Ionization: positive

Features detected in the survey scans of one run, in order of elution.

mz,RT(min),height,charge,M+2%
640.577,17.63,3.1e1,-,-
215.126,17.63,1.9e1,-,-
462.864,17.63,1.2e1,-,-
430.923,17.64,6.3e1,-,-
688.660,17.64,6.0e1,-,-
564.555,17.64,5.5e1,-,-
619.586,17.64,5.4e1,-,-
498.907,17.64,2.7e1,-,-
802.787,17.64,2.7e1,-,-
673.894,17.64,1.4e1,-,-
576.555,17.65,5.7e1,-,-
658.610,17.65,5.6e1,-,-
621.600,17.65,5.2e1,-,-
686.647,17.65,4.2e1,-,-
697.652,17.65,3.0e1,-,-
685.612,17.65,2.8e1,-,-
752.703,17.65,2.3e1,-,-
754.703,17.65,1.9e1,-,-
767.736,17.65,1.5e1,-,-
484.491,17.65,1.1e1,-,-
568.578,17.66,6.1e1,-,-
644.599,17.66,5.6e1,-,-
702.680,17.66,4.2e1,-,-
714.681,17.66,4.0e1,-,-
575.515,17.66,4.0e1,-,-
521.481,17.66,2.9e1,-,-
326.884,17.66,2.8e1,-,-
478.438,17.66,1.8e1,-,-
653.703,17.66,1.7e1,-,-
430.917,17.67,6.2e1,-,-
676.664,17.67,6.2e1,-,-
591.561,17.67,5.8e1,-,-
628.579,17.67,3.8e1,-,-
561.522,17.67,3.8e1,-,-
673.630,17.67,3.2e1,-,-
469.931,17.67,2.8e1,-,-
529.455,17.67,2.0e1,-,-
479.438,17.67,1.7e1,-,-
463.399,17.67,1.2e1,-,-
660.645,17.67,6.1e1,-,-
631.591,17.67,4.8e1,-,-
629.570,17.67,4.3e1,-,-
559.493,17.67,3.6e1,-,-
535.489,17.67,3.3e1,-,-
626.562,17.67,3.2e1,-,-
406.333,17.67,2.1e1,-,-
806.755,17.67,1.1e1,-,-
550.532,17.68,6.0e1,-,-
663.655,17.68,4.4e1,-,-
704.704,17.68,4.1e1,-,-
718.705,17.68,3.8e1,-,-
545.484,17.68,2.7e1,-,-
498.516,17.68,2.4e1,-,-
530.456,17.68,2.2e1,-,-
469.453,17.68,1.4e1,-,-
197.979,17.68,1.3e1,-,-
633.606,17.69,5.8e1,-,-
603.559,17.69,5.4e1,-,-
666.678,17.69,5.2e1,-,-
635.621,17.69,4.9e1,-,-
567.563,17.69,4.2e1,-,-
696.659,17.69,4.0e1,-,-
683.632,17.69,3.0e1,-,-
496.474,17.69,2.7e1,-,-
719.730,17.69,2.6e1,-,-
565.553,17.70,6.1e1,-,-
589.544,17.70,5.5e1,-,-
672.636,17.70,5.0e1,-,-
524.512,17.70,4.8e1,-,-
129.993,17.70,3.3e1,-,-
657.611,17.70,3.3e1,-,-
517.459,17.70,2.1e1,-,-
598.625,17.70,2.1e1,-,-
481.449,17.70,1.6e1,-,-
662.648,17.71,6.1e1,-,-
615.552,17.71,4.6e1,-,-
601.544,17.71,4.6e1,-,-
553.545,17.71,4.4e1,-,-
560.508,17.71,4.2e1,-,-
586.531,17.71,4.2e1,-,-
573.503,17.71,3.8e1,-,-
510.506,17.71,3.2e1,-,-
504.442,17.71,2.1e1,-,-
690.677,17.72,5.8e1,-,-
575.531,17.72,4.7e1,-,-
600.542,17.72,4.6e1,-,-
680.689,17.72,4.5e1,-,-
522.498,17.72,4.4e1,-,-
547.493,17.72,3.8e1,-,-
712.683,17.72,2.9e1,-,-
611.633,17.72,2.8e1,-,-
519.465,17.72,2.5e1,-,-
501.419,17.72,1.5e1,-,-
647.617,17.72,6.2e1,-,-
577.545,17.72,6.1e1,-,-
642.597,17.72,4.9e1,-,-
560.520,17.72,3.9e1,-,-
525.512,17.72,3.4e1,-,-
543.467,17.72,2.6e1,-,-
581.577,17.73,5.2e1,-,-
644.609,17.73,5.1e1,-,-
524.520,17.73,3.8e1,-,-
273.174,17.73,3.7e1,-,-
677.659,17.73,3.6e1,-,-
675.660,17.73,3.6e1,-,-
506.469,17.73,3.0e1,-,-
489.417,17.73,2.2e1,-,-
591.573,17.74,5.0e1,-,-
563.527,17.74,4.8e1,-,-
512.524,17.74,2.7e1,-,-
542.564,17.74,2.3e1,-,-
775.753,17.74,1.0e1,-,-
548.512,17.75,5.4e1,-,-
601.533,17.75,4.6e1,-,-
599.532,17.75,4.3e1,-,-
545.477,17.75,3.2e1,-,-
555.565,17.75,3.2e1,-,-
617.571,17.76,5.2e1,-,-
661.635,17.76,4.2e1,-,-
682.656,17.76,3.6e1,-,-
671.627,17.76,3.4e1,-,-
532.495,17.76,3.2e1,-,-
627.550,17.76,3.1e1,-,-
136.024,17.76,2.0e1,-,-
487.377,17.76,1.9e1,-,-
477.418,17.76,1.7e1,-,-
609.606,17.77,4.9e1,-,-
615.548,17.77,4.1e1,-,-
539.532,17.77,4.0e1,-,-
520.491,17.77,3.6e1,-,-
523.499,17.77,3.5e1,-,-
698.660,17.77,3.1e1,-,-
507.464,17.77,2.5e1,-,-
707.717,17.77,2.0e1,-,-
516.460,17.77,1.1e1,-,-
638.647,17.77,6.1e1,-,-
579.559,17.77,5.5e1,-,-
565.539,17.77,4.8e1,-,-
574.536,17.77,4.1e1,-,-
518.468,17.77,2.7e1,-,-
491.430,17.77,2.0e1,-,-
478.444,17.77,1.5e1,-,-
568.577,17.78,6.1e1,-,-
589.548,17.78,4.6e1,-,-
708.718,17.79,3.8e1,-,-
647.640,17.80,4.4e1,-,-
419.813,17.81,3.9e1,-,-
375.793,17.82,5.6e1,-,-
408.799,17.82,5.6e1,-,-
124.961,17.82,2.4e1,-,-
504.719,17.82,2.1e1,-,-
284.912,17.83,5.9e1,-,-
420.799,17.83,3.8e1,-,-
158.007,17.83,3.7e1,-,-
516.735,17.83,2.8e1,-,-
520.720,17.83,3.5e1,-,-
342.817,17.83,2.9e1,-,-
280.915,17.83,2.0e1,-,-
391.792,17.84,3.6e1,-,-
126.965,17.84,2.7e1,-,-
178.998,17.84,2.4e1,-,-
130.010,17.84,2.1e1,-,-
159.970,17.85,4.9e1,-,-
195.997,17.85,2.1e1,-,-
399.829,17.85,1.9e1,-,-
432.745,17.86,2.1e1,-,-
239.896,17.87,5.8e1,-,-
291.873,17.87,1.3e1,-,-
139.472,17.87,1.1e1,-,-
131.978,17.88,1.5e1,-,-
253.914,17.88,5.0e1,-,-
174.959,17.88,3.6e1,-,-
272.887,17.88,2.7e1,-,-
478.717,17.88,1.0e1,-,-
370.842,17.89,3.7e1,-,-
294.863,17.89,2.1e1,-,-
130.006,17.90,1.5e1,-,-
169.980,17.91,6.1e1,-,-
411.772,17.91,1.5e1,-,-
299.907,17.92,2.9e1,-,-
158.004,17.93,2.3e1,-,-
398.777,17.93,1.1e1,-,-
139.965,17.94,5.8e1,-,-
155.995,17.94,3.3e1,-,-
109.022,17.94,2.1e1,-,-
180.991,17.94,1.4e1,-,-
102.014,17.94,1.3e1,-,-
304.894,17.94,4.6e1,-,-
102.506,17.94,9.7e0,-,-
171.997,17.95,5.1e1,-,-
126.968,17.95,3.4e1,-,-
570.712,17.95,1.6e1,-,-
208.424,17.95,1.0e1,-,-
453.794,17.96,5.8e1,-,-
512.825,17.96,3.2e1,-,-
184.989,17.96,3.0e1,-,-
262.861,17.96,2.8e1,-,-
136.463,17.96,1.6e1,-,-
566.711,17.96,1.3e1,-,-
110.521,17.97,3.9e1,-,-
